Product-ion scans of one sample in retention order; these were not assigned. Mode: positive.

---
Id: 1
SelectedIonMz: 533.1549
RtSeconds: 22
mz_values: [146.0229, 161.0268, 170.0334, 182.0324, 191.0381, 200.0437, 209.0460, 219.0172, 242.0552, 254.0529, 261.0254, 263.0595, 272.0653, 273.0682, 279.0381, 281.0698, 321.0492, 323.0809, 332.0881, 344.0859, 353.0926, 354.0945, 362.0967, 363.0620, 363.0956, 364.0980, 381.0720, 405.0658]
intensity_values: [4, 3, 3, 15, 50, 23, 5, 3, 6, 2, 9, 30, 49, 2, 6, 28, 15, 5, 7, 14, 42, 5, 100, 5, 9, 2, 4, 2]

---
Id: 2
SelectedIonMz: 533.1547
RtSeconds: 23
mz_values: [127.0422, 161.0313, 170.0326, 182.0335, 191.0389, 200.0431, 219.0172, 242.0539, 254.0528, 261.0268, 263.0602, 272.0636, 279.0373, 281.0701, 282.0697, 293.0699, 303.0376, 321.0508, 322.0499, 344.0852, 353.0905, 354.0913, 362.0962, 363.0575, 363.0972, 381.0779]
intensity_values: [2, 2, 3, 22, 44, 21, 3, 4, 3, 11, 27, 44, 14, 23, 3, 3, 2, 18, 3, 18, 54, 4, 100, 6, 7, 5]

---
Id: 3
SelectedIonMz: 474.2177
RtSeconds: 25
mz_values: [86.0968, 87.0976, 91.0373, 127.0373, 132.0755, 132.1015, 133.1062, 134.0799, 145.0517, 163.0668, 191.0408, 221.0163, 245.9873, 260.0343, 261.0261, 280.0948, 288.9938, 337.1328, 362.1104]
intensity_values: [30, 11, 5, 5, 15, 100, 11, 5, 21, 14, 5, 5, 5, 6, 5, 6, 7, 9, 10]

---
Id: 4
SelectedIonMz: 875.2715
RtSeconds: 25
mz_values: [353.0926, 362.0969, 363.0998, 364.0913, 533.1545, 533.6564]
intensity_values: [3, 100, 8, 2, 11, 5]

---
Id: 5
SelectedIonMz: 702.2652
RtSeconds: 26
mz_values: [127.0383, 145.0491, 163.0601, 164.0616, 263.0624, 272.0644, 281.0712, 325.1129, 343.1234, 344.0854, 353.0920, 362.0963, 363.1010, 365.1068]
intensity_values: [4, 16, 37, 3, 3, 10, 7, 16, 3, 3, 16, 100, 7, 12]

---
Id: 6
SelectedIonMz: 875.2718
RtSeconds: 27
mz_values: [353.0913, 362.0966, 363.0981, 364.0949, 533.1533, 533.6564]
intensity_values: [5, 100, 9, 3, 10, 4]

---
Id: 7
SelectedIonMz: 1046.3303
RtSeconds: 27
mz_values: [163.0580, 325.1132, 343.1241, 362.0966, 363.0998, 364.0949, 365.1050, 366.1078, 533.1544, 533.6571, 534.1631, 704.7197]
intensity_values: [4, 8, 4, 100, 8, 4, 16, 3, 42, 16, 5, 2]

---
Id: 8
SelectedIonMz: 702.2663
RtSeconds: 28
mz_values: [91.0386, 127.0391, 145.0495, 163.0593, 191.0385, 263.0585, 272.0654, 281.0700, 325.1135, 343.1213, 344.0873, 353.0899, 362.0963, 363.1007, 365.1050]
intensity_values: [2, 2, 10, 29, 3, 3, 10, 8, 13, 3, 3, 14, 100, 5, 12]

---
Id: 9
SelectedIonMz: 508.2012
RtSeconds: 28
mz_values: [85.0278, 103.0552, 120.0808, 121.0832, 131.0537, 149.0604, 166.0861, 167.0876, 279.0392, 365.1059, 366.1118]
intensity_values: [2, 2, 100, 5, 2, 2, 51, 6, 2, 16, 3]

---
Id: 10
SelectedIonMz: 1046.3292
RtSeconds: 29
mz_values: [163.0592, 325.1127, 343.1238, 360.1458, 362.0966, 363.0999, 364.0955, 365.1036, 533.1543, 533.6545, 534.1569, 534.6533]
intensity_values: [5, 6, 3, 2, 100, 11, 2, 14, 38, 14, 4, 2]

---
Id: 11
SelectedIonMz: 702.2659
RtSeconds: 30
mz_values: [91.0401, 127.0386, 145.0491, 163.0596, 191.0360, 263.0613, 272.0634, 281.0708, 321.0485, 325.1133, 343.1240, 344.0831, 353.0916, 362.0964, 363.0985, 365.1060]
intensity_values: [2, 2, 15, 34, 3, 5, 10, 6, 2, 15, 4, 3, 16, 100, 4, 13]

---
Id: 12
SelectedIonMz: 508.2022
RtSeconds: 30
mz_values: [85.0419, 103.0608, 117.0310, 120.0810, 121.0845, 126.0497, 127.0506, 131.0493, 138.0519, 148.0696, 149.0593, 163.0557, 163.0836, 166.0861, 167.0865, 170.9943, 187.9649, 204.0874, 219.0175, 262.0223, 264.0670, 274.0987, 321.0883, 343.0244, 347.0943, 362.1017, 365.1029, 366.1102]
intensity_values: [2, 2, 3, 100, 4, 2, 3, 8, 3, 2, 5, 6, 3, 83, 7, 2, 3, 6, 2, 2, 6, 2, 2, 2, 2, 2, 20, 3]

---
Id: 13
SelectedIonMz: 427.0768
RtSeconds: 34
mz_values: [112.9918, 140.9869, 143.0017, 143.0571, 147.0527, 158.9949, 163.0745, 170.9973, 177.0064, 179.0239, 185.0129, 189.0078, 194.9958, 199.0269, 201.0073, 203.0213, 207.0163, 213.0078, 219.0214, 231.0155, 237.0273, 245.0436, 261.0272, 276.0226, 279.0367, 280.0406, 297.0510, 307.0406]
intensity_values: [5, 5, 7, 7, 5, 6, 5, 20, 20, 7, 14, 14, 17, 5, 21, 9, 8, 12, 13, 6, 34, 7, 65, 7, 100, 10, 6, 6]

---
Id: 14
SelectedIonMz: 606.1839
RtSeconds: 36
mz_values: [182.0362, 200.0450, 204.0876, 227.0566, 237.0218, 242.0489, 249.0058, 251.0690, 255.0564, 263.0597, 264.0685, 267.0602, 272.0621, 273.0667, 279.0336, 281.0745, 326.0548, 332.0906, 340.1866, 349.0623, 353.0863, 362.0925, 363.0939, 363.2518, 365.1283, 435.1281, 438.6521, 588.0580]
intensity_values: [14, 18, 12, 9, 7, 7, 6, 6, 6, 6, 40, 6, 10, 6, 11, 29, 5, 12, 5, 8, 26, 100, 6, 6, 5, 20, 5, 6]

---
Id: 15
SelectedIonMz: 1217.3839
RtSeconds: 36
mz_values: [163.0604, 204.0897, 205.0879, 325.1077, 343.1225, 360.1508, 362.0966, 362.1630, 363.0992, 365.1082, 366.1398, 387.0836, 512.1948, 533.0685, 533.1533, 533.6562, 534.1522, 534.6572, 535.1526, 702.2375, 702.7393, 704.2144, 704.7160, 876.2925, 877.2978]
intensity_values: [5, 4, 3, 8, 6, 2, 100, 2, 11, 16, 16, 2, 4, 3, 66, 39, 17, 4, 5, 2, 2, 8, 3, 8, 6]

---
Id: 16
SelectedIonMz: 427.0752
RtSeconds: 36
mz_values: [116.9851, 138.0282, 142.9994, 161.0124, 170.9948, 175.0156, 177.0116, 184.0468, 189.0073, 201.0099, 202.0067, 203.0216, 207.0168, 218.0071, 219.0185, 237.0306, 239.0407, 254.0542, 261.0275, 261.0931, 262.0330, 263.0299, 279.0396, 281.0516, 281.0717, 297.0463, 305.0620, 321.0519]
intensity_values: [5, 5, 6, 9, 24, 5, 6, 5, 20, 17, 7, 6, 12, 5, 12, 10, 5, 6, 53, 5, 8, 6, 100, 6, 6, 14, 5, 21]

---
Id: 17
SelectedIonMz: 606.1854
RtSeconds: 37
mz_values: [138.0598, 143.0166, 174.0392, 182.0362, 191.0395, 200.0407, 201.0111, 203.0481, 209.0418, 225.0180, 229.0074, 246.0551, 261.0213, 263.2131, 264.0606, 272.0651, 273.0683, 279.0354, 281.0693, 329.0264, 332.0949, 344.1053, 353.0941, 362.0932, 363.1057, 365.1098, 435.1282, 550.9729]
intensity_values: [6, 8, 8, 8, 25, 11, 7, 8, 9, 6, 8, 6, 12, 8, 15, 33, 9, 7, 12, 8, 7, 6, 23, 100, 16, 10, 13, 6]

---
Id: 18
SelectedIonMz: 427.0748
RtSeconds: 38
mz_values: [116.9887, 124.0297, 140.9827, 142.9989, 152.9927, 158.9914, 170.9954, 177.0105, 179.0231, 185.0095, 189.0096, 191.0442, 195.0135, 197.9780, 201.0060, 203.0165, 204.0844, 208.9892, 213.0065, 219.0128, 221.0275, 237.0260, 255.0362, 261.0285, 262.0397, 279.0394, 280.0405, 297.0464]
intensity_values: [7, 9, 7, 17, 9, 7, 19, 21, 14, 11, 35, 9, 14, 8, 19, 7, 10, 7, 14, 20, 8, 11, 17, 82, 10, 100, 10, 19]

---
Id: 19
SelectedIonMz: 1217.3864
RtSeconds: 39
mz_values: [163.0602, 186.0815, 204.0911, 325.1193, 326.1125, 343.1214, 360.1620, 362.0955, 363.0865, 365.1021, 366.1087, 366.1381, 366.1723, 367.1272, 483.0910, 512.1979, 533.1544, 533.6522, 534.1572, 534.6697, 535.1586, 702.2280, 704.2078, 704.7076, 705.7125, 876.3036, 877.3233, 878.3253]
intensity_values: [3, 2, 3, 4, 4, 6, 3, 100, 3, 8, 4, 12, 2, 2, 4, 5, 77, 36, 9, 4, 3, 2, 11, 5, 3, 8, 3, 3]

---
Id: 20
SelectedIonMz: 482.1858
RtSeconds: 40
mz_values: [123.0042, 127.0423, 140.0678, 141.0706, 149.0600, 189.0247, 189.9832, 200.0202, 204.0868, 215.0215, 225.0356, 261.0208, 272.0735, 275.0479, 297.0039, 397.0471]
intensity_values: [6, 6, 100, 11, 11, 6, 7, 7, 6, 7, 5, 5, 8, 6, 5, 6]

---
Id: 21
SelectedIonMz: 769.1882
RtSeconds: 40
mz_values: [127.0478, 216.0131, 261.0250, 279.0365, 279.0692, 297.0473, 300.0385, 304.9894, 307.0308, 321.0505, 322.0544, 355.1076, 365.1016, 366.1068, 375.9990, 393.0685, 397.0423, 425.2133, 427.0769, 428.0744, 430.0669, 483.1017, 484.1024, 485.1001, 513.1135, 603.1389, 622.0244, 623.0341]
intensity_values: [5, 6, 15, 33, 6, 6, 7, 9, 13, 36, 10, 7, 6, 7, 6, 9, 5, 6, 37, 23, 6, 100, 12, 6, 6, 36, 21, 14]

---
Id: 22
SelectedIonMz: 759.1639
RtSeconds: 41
mz_values: [205.0327, 261.0274, 274.0862, 279.0401, 321.0501, 322.0472, 323.0471, 329.0450, 333.0471, 339.0483, 340.0760, 362.0987, 365.1011, 371.0494, 393.0781, 399.0812, 417.0471, 419.0373, 435.0632, 436.0551, 437.0622, 447.1315, 483.1021, 484.0924, 484.1330, 544.1201, 603.1400, 604.1370]
intensity_values: [4, 21, 5, 73, 41, 5, 7, 6, 5, 4, 6, 6, 6, 5, 8, 4, 29, 13, 37, 7, 8, 5, 100, 5, 7, 4, 41, 11]

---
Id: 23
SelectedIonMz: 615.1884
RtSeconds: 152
mz_values: [156.0111, 221.0305, 226.0217, 297.8983, 301.0733, 308.9797, 310.9140, 320.9370, 323.0518, 336.2140, 337.1040, 338.1055, 338.1530, 339.1084, 355.0422, 373.8964, 375.2739, 421.0473, 430.8940, 434.0341, 437.7844, 459.8967, 470.4362, 474.6730, 489.0535, 520.8276, 522.9855, 541.9052]
intensity_values: [3, 4, 3, 3, 16, 3, 4, 3, 3, 4, 100, 20, 3, 3, 3, 3, 3, 4, 3, 6, 3, 4, 4, 3, 3, 3, 3, 3]

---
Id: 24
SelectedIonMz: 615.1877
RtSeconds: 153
mz_values: [279.0895, 301.0709, 323.0577, 335.1131, 337.1033, 337.9984, 338.1072, 338.1601, 339.1123, 339.2351, 371.0718, 388.9202, 404.7361, 422.0102, 426.9583, 436.1169, 442.4745, 464.3312, 467.0069, 472.0101, 501.3752, 541.8752, 552.4125, 558.0145]
intensity_values: [3, 11, 3, 3, 100, 3, 18, 2, 3, 3, 3, 2, 2, 2, 3, 2, 2, 2, 2, 2, 2, 3, 2, 2]

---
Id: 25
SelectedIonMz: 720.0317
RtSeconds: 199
mz_values: [112.0839, 161.0730, 172.0708, 183.1496, 209.1076, 211.1429, 227.1103, 254.1670, 279.1317, 326.1667, 431.7884, 490.8271, 544.3143, 555.6660, 575.9230, 576.2805, 582.6667, 583.3297, 588.0199, 588.3453, 591.2668, 622.0306, 649.3715, 649.7209, 692.7115, 693.0590, 693.7867, 715.7391]
intensity_values: [39, 47, 45, 100, 36, 48, 46, 49, 56, 59, 38, 38, 39, 40, 52, 60, 36, 39, 47, 43, 61, 40, 37, 52, 50, 36, 38, 67]

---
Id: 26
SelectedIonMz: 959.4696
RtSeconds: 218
mz_values: [87.1005, 113.0891, 143.1141, 183.1470, 184.1501, 189.1227, 197.1256, 211.1432, 286.1772, 287.1771, 288.2037, 337.1059, 385.2489, 613.3463, 643.9692, 672.3148, 712.8748, 726.5786, 729.3668, 734.3333, 734.8531, 765.6812, 814.3770, 858.3969, 859.4151]
intensity_values: [4, 3, 5, 37, 8, 8, 3, 35, 100, 19, 3, 3, 7, 3, 3, 5, 3, 3, 3, 3, 4, 3, 3, 5, 3]

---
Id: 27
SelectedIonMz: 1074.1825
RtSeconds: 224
mz_values: [183.1489, 189.1219, 211.1409, 212.1437, 227.0705, 233.1269, 242.0722, 286.1743, 287.1779, 315.1276, 383.2271, 385.2411, 393.2891, 541.1201, 542.0808, 780.8536, 802.3878, 845.7526, 863.7259, 871.1971, 887.7314, 896.0654, 896.4086, 940.4614, 978.8126, 979.4609, 994.9404, 1056.7004]
intensity_values: [13, 15, 18, 8, 6, 6, 6, 100, 22, 6, 7, 19, 5, 6, 7, 6, 7, 6, 6, 7, 7, 7, 6, 5, 8, 6, 6, 6]

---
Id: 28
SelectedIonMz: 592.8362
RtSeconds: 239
mz_values: [120.0799, 129.1019, 171.1141, 185.0922, 197.1028, 198.1224, 199.1109, 199.1282, 214.1316, 217.1329, 218.1388, 226.1182, 227.1260, 242.1885, 244.1657, 245.1263, 268.1287, 296.1722, 311.2037, 339.2013, 341.1492, 392.1961, 444.2405, 508.2252, 540.3162, 582.3599, 583.3617, 583.8359]
intensity_values: [38, 11, 24, 21, 26, 27, 17, 14, 20, 59, 13, 100, 17, 13, 47, 27, 18, 19, 10, 28, 23, 11, 27, 11, 14, 32, 11, 12]

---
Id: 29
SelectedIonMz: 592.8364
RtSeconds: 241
mz_values: [130.1189, 171.1134, 181.0941, 185.0896, 187.1445, 197.1005, 197.1662, 198.1248, 217.1313, 218.1327, 226.1202, 242.1861, 244.1620, 245.1675, 286.1402, 294.1895, 296.1750, 306.1064, 339.2021, 341.1520, 357.2463, 389.0894, 427.2077, 444.2349, 485.2901, 507.2298, 582.3615, 584.3276]
intensity_values: [11, 24, 31, 26, 15, 21, 15, 22, 31, 11, 100, 14, 26, 22, 12, 22, 20, 11, 16, 21, 12, 11, 13, 30, 12, 29, 35, 12]

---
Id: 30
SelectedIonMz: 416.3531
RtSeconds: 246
mz_values: [105.0461, 141.9825, 149.0562, 167.0230, 179.0172, 182.9639, 205.9449, 212.0031, 216.0647, 246.9231, 252.9857, 257.1519, 260.8700, 264.8986, 274.9689, 288.3544, 293.3471, 295.2113, 323.9145, 330.3890, 334.9871, 337.2008, 341.9137, 346.9092, 372.0894, 395.9771, 397.2908, 416.3485]
intensity_values: [6, 8, 6, 11, 8, 6, 6, 8, 9, 6, 7, 7, 6, 7, 9, 6, 7, 8, 6, 6, 6, 7, 6, 7, 9, 6, 10, 100]

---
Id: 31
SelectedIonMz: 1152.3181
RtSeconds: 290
mz_values: [169.0980, 183.1486, 211.1428, 226.1184, 233.1320, 244.1629, 245.1282, 268.1653, 282.1810, 318.1392, 324.2227, 340.1609, 344.1969, 367.2318, 410.2399, 436.2574, 453.2445, 473.2389, 480.3154, 566.3262, 578.2959, 584.3026, 584.8062, 677.3963, 682.3635, 890.5557, 1030.5286, 1143.6106]
intensity_values: [35, 100, 62, 81, 28, 40, 45, 79, 49, 26, 29, 49, 28, 68, 57, 33, 52, 51, 32, 31, 44, 65, 50, 34, 29, 34, 30, 35]

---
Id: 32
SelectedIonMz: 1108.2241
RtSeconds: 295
mz_values: [84.0797, 110.0734, 183.1521, 198.1236, 211.1442, 226.1176, 227.0996, 328.1509, 328.1732, 339.1973, 340.2026, 342.1815, 345.1751, 346.1795, 436.2559, 437.2582, 470.2518, 555.3198, 556.3109, 598.2994, 640.3658, 640.3994, 640.8944, 780.4329, 781.4531, 889.3644, 1016.3040, 1103.7661]
intensity_values: [9, 8, 11, 14, 15, 75, 10, 9, 11, 9, 8, 17, 100, 20, 43, 14, 12, 13, 8, 8, 10, 9, 10, 27, 13, 14, 9, 8]

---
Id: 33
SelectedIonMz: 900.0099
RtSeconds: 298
mz_values: [101.0689, 183.1464, 184.1496, 187.1452, 211.1443, 212.1412, 226.1173, 227.1201, 244.1669, 257.1242, 268.1668, 323.1707, 327.1709, 339.2035, 421.2784, 422.2432, 436.2666, 453.2369, 484.7870, 507.2291, 511.2802, 598.2978, 624.3831, 687.3856, 687.8861, 697.3696, 784.1868, 841.4714]
intensity_values: [17, 69, 26, 16, 67, 17, 100, 28, 20, 16, 21, 26, 20, 37, 21, 17, 22, 16, 17, 30, 35, 30, 24, 26, 17, 18, 17, 17]

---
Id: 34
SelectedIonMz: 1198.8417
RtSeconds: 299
mz_values: [183.1474, 198.1234, 211.1440, 226.1182, 227.1232, 244.1645, 257.1228, 309.1549, 323.1725, 327.1670, 339.2027, 422.2440, 436.2547, 437.2541, 469.2735, 470.2413, 511.2870, 533.3070, 598.3039, 624.3741, 687.3802, 687.8786, 688.3840, 721.4182, 905.4873, 946.5418, 1059.6212, 1060.6227]
intensity_values: [38, 25, 42, 100, 15, 23, 21, 15, 35, 16, 18, 17, 64, 20, 33, 21, 43, 17, 19, 36, 96, 64, 38, 15, 15, 20, 18, 19]

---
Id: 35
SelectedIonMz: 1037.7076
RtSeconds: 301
mz_values: [110.0695, 115.0875, 169.0970, 169.1318, 183.1476, 197.1293, 198.1238, 211.1433, 217.1335, 226.1183, 226.1497, 227.1194, 245.1273, 260.1047, 268.1647, 309.1527, 323.1693, 339.1988, 354.1760, 410.2384, 436.2551, 453.2426, 507.2236, 511.2861, 566.3299, 578.3052, 598.2961, 624.3691]
intensity_values: [16, 13, 11, 13, 42, 14, 18, 45, 13, 100, 13, 12, 15, 10, 17, 14, 24, 11, 15, 13, 21, 14, 9, 14, 12, 10, 10, 9]

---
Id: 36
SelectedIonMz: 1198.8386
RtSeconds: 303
mz_values: [169.1319, 183.1474, 198.1241, 211.1453, 217.1324, 226.1163, 226.1557, 244.1653, 309.1555, 323.1751, 327.1642, 342.1897, 436.2505, 437.2268, 437.2576, 440.2408, 444.2414, 452.2984, 453.2432, 470.2418, 511.2803, 624.3633, 626.3814, 640.3646, 661.3641, 687.3790, 687.8892, 1059.6178]
intensity_values: [22, 34, 29, 38, 33, 100, 19, 28, 24, 39, 19, 19, 46, 18, 19, 26, 19, 21, 17, 19, 41, 29, 24, 22, 17, 36, 37, 23]

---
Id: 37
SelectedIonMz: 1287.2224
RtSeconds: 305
mz_values: [115.0874, 169.1319, 183.1485, 198.1207, 211.1424, 226.1181, 226.1542, 309.1544, 323.1725, 327.1633, 339.2056, 342.1816, 388.1644, 436.2517, 453.2467, 470.2426, 487.2684, 511.2845, 598.3022, 624.3712, 625.3703, 640.3682, 697.3733, 862.4704, 952.5436, 1016.3160, 1059.6222, 1143.6560]
intensity_values: [15, 13, 38, 17, 50, 100, 23, 15, 28, 22, 26, 13, 25, 58, 17, 21, 20, 23, 36, 24, 17, 28, 16, 15, 14, 20, 21, 19]

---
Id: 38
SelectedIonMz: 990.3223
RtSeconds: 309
mz_values: [110.0700, 115.0852, 183.1487, 197.1281, 198.1230, 211.1435, 217.1328, 226.1173, 226.1548, 309.1578, 323.1728, 327.1662, 354.1760, 436.2536, 453.2473, 470.2447, 507.2228, 511.2935, 598.3000, 624.3727, 631.3777, 640.3774, 640.8841, 641.3835, 697.3690, 729.4061, 753.4433, 862.4761]
intensity_values: [13, 17, 75, 13, 13, 48, 12, 100, 19, 13, 31, 20, 20, 31, 16, 15, 13, 20, 25, 30, 12, 31, 17, 13, 17, 12, 14, 13]

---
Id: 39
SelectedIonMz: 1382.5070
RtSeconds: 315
mz_values: [169.0982, 183.1486, 226.1173, 240.1710, 244.1665, 268.1659, 340.1813, 367.2355, 410.2438, 453.2466, 460.2207, 465.2156, 473.2372, 480.3186, 549.3405, 566.3271, 578.2939, 682.3678, 683.3754, 736.3721, 776.4576, 889.5476, 961.4803, 1167.6055, 1284.7034, 1363.7286, 1364.7272, 1365.7424]
intensity_values: [33, 33, 56, 36, 31, 86, 35, 45, 75, 32, 32, 34, 36, 38, 32, 48, 55, 39, 32, 39, 34, 42, 34, 40, 38, 100, 56, 47]

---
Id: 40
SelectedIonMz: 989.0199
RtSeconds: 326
mz_values: [110.0756, 115.0854, 169.1312, 183.1474, 209.0937, 211.1420, 226.1173, 227.1207, 261.1261, 309.1489, 323.1709, 339.1980, 354.1810, 408.2599, 415.2546, 426.2348, 436.2600, 493.2633, 507.2382, 511.2868, 584.3328, 625.3713, 631.3872, 640.3777, 650.3424, 697.3662, 753.4327, 956.0280]
intensity_values: [17, 25, 15, 44, 15, 63, 100, 16, 15, 20, 22, 19, 17, 15, 16, 17, 18, 21, 19, 21, 20, 18, 21, 21, 15, 16, 23, 22]

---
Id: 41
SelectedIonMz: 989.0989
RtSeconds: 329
mz_values: [104.0516, 183.1510, 198.1210, 211.1447, 226.1179, 245.1343, 257.1278, 309.1596, 323.1716, 325.1925, 327.1642, 339.1985, 354.1789, 396.2410, 436.2575, 448.2296, 470.2361, 471.2338, 507.2276, 552.3096, 624.3683, 640.8739, 658.3613, 698.3723, 862.4813, 873.5604, 947.5359, 955.8063]
intensity_values: [14, 24, 21, 44, 100, 18, 15, 23, 26, 16, 36, 21, 18, 16, 21, 17, 18, 14, 28, 18, 16, 16, 15, 17, 15, 16, 16, 16]

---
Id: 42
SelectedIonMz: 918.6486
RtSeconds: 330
mz_values: [101.0726, 136.0733, 169.0926, 181.0935, 183.1494, 195.0776, 198.1240, 205.1177, 211.1428, 217.1278, 226.1169, 227.1183, 242.1545, 245.1268, 298.1741, 309.1545, 323.1667, 324.2270, 327.1613, 351.2027, 354.1791, 396.2256, 422.2426, 426.2365, 436.2597, 448.2224, 505.2888, 507.2175]
intensity_values: [14, 15, 15, 18, 55, 13, 28, 19, 39, 26, 100, 14, 13, 13, 14, 20, 23, 17, 19, 15, 27, 13, 12, 14, 15, 15, 14, 17]

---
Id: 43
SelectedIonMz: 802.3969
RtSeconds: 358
mz_values: [106.0648, 134.0621, 140.0683, 152.0691, 170.0852, 188.0879, 220.0332, 221.0461, 250.0510, 294.0762, 307.1491, 337.2720, 338.2784, 350.1481, 466.1181, 478.2961, 504.1334, 538.2902, 539.2847, 556.3019, 557.3121, 568.2937, 586.3125, 604.3279, 605.3263, 733.1269, 766.3748, 802.3966]
intensity_values: [4, 5, 9, 11, 9, 4, 6, 4, 8, 7, 4, 100, 24, 8, 5, 5, 5, 17, 10, 100, 15, 4, 16, 16, 6, 5, 7, 7]

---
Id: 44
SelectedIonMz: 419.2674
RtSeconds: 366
mz_values: [211.0998, 229.1115, 247.1218, 248.1252, 265.1309, 266.1346, 283.1444, 401.2547, 419.2651]
intensity_values: [11, 14, 58, 5, 100, 11, 13, 2, 4]

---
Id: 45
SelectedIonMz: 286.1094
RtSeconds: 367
mz_values: [82.9587, 134.1070, 148.9595, 148.9978, 167.0208, 178.9778, 182.0545, 202.8724, 207.0095, 207.0932, 211.1015, 212.0986, 215.0943, 221.0448, 225.0393, 229.1109, 230.1125, 233.0992, 243.0729, 247.1206, 247.1687, 248.1217, 259.1182, 261.0984, 265.1308, 266.1362, 270.1414, 283.1372]
intensity_values: [3, 3, 4, 5, 3, 4, 4, 4, 4, 4, 23, 4, 4, 4, 3, 13, 6, 5, 4, 50, 4, 4, 4, 4, 100, 9, 5, 4]

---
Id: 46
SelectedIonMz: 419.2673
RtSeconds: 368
mz_values: [211.0996, 229.1113, 230.1163, 247.1207, 265.1319, 266.1361, 283.1448, 284.1404, 288.1544, 359.0651, 383.2543, 401.2574]
intensity_values: [15, 19, 2, 57, 100, 12, 15, 3, 3, 4, 2, 3]

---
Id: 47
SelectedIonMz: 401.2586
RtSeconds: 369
mz_values: [110.9782, 151.9808, 153.0048, 157.9737, 163.8804, 167.0244, 173.0549, 201.0806, 204.1276, 211.1026, 225.0821, 229.1086, 247.0838, 247.1196, 247.1538, 247.1819, 265.1327, 266.1314, 267.0768, 271.1199, 283.1452, 285.1469, 291.1688, 327.1915, 328.1902, 357.8636, 386.2823, 393.9671]
intensity_values: [10, 6, 9, 6, 6, 12, 9, 6, 9, 27, 7, 16, 13, 62, 9, 7, 100, 31, 8, 7, 14, 6, 11, 6, 7, 11, 8, 11]

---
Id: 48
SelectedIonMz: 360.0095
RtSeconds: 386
mz_values: [95.0880, 105.0375, 112.9881, 114.9727, 131.0045, 142.0355, 167.0179, 180.9582, 182.9319, 199.0784, 205.0012, 224.9964, 239.1299, 240.1691, 257.1407, 260.1335, 275.1524, 275.2336, 276.1582, 283.1552, 293.1657, 294.1693, 297.1629, 303.2125, 311.1824, 323.1341, 331.1827, 357.1860]
intensity_values: [4, 4, 3, 5, 7, 5, 5, 4, 4, 4, 3, 3, 14, 3, 14, 3, 100, 3, 5, 4, 14, 3, 3, 3, 6, 4, 3, 4]

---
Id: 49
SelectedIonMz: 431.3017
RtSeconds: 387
mz_values: [89.0614, 95.0858, 103.0208, 109.0999, 112.0278, 131.0003, 149.0121, 167.0210, 183.1766, 185.0307, 203.1108, 205.0388, 212.1111, 223.0484, 224.0508, 239.1320, 257.1407, 257.2115, 275.1522, 276.1526, 293.1630, 294.1912, 294.6947, 313.1656, 331.1772, 332.1813, 349.1875, 350.1906]
intensity_values: [4, 10, 8, 9, 29, 40, 34, 64, 14, 6, 41, 7, 6, 98, 7, 28, 27, 14, 100, 10, 49, 41, 8, 5, 87, 19, 79, 9]

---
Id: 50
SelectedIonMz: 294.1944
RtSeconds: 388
mz_values: [91.0766, 100.9882, 112.0260, 112.9885, 116.9872, 117.0918, 131.0023, 134.9937, 137.0074, 149.0114, 150.0194, 153.0114, 167.0222, 185.0302, 209.0268, 215.0182, 223.0505, 224.0608, 225.0577, 239.1306, 257.1397, 257.2178, 258.1477, 265.1290, 273.1336, 275.1530, 276.1563, 277.1522]
intensity_values: [4, 3, 8, 6, 5, 3, 41, 5, 4, 31, 4, 4, 47, 7, 4, 6, 15, 5, 4, 48, 43, 11, 9, 4, 6, 100, 12, 7]

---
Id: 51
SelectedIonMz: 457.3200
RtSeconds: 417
mz_values: [239.1305, 257.1420, 258.1466, 275.1524, 276.1549, 277.1840, 293.1637, 294.1657, 311.1727]
intensity_values: [16, 24, 3, 100, 12, 4, 45, 7, 8]

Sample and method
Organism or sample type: Homo sapiens
Instrument: maXis
This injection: clinical group: healthy; extract: methanol-water (4:1); method: positive ESI, C18 RP-UPLC, maXis Impact, 5 uL injection; material: breast milk
Tags: breast milk, GNPS, SEED CMI
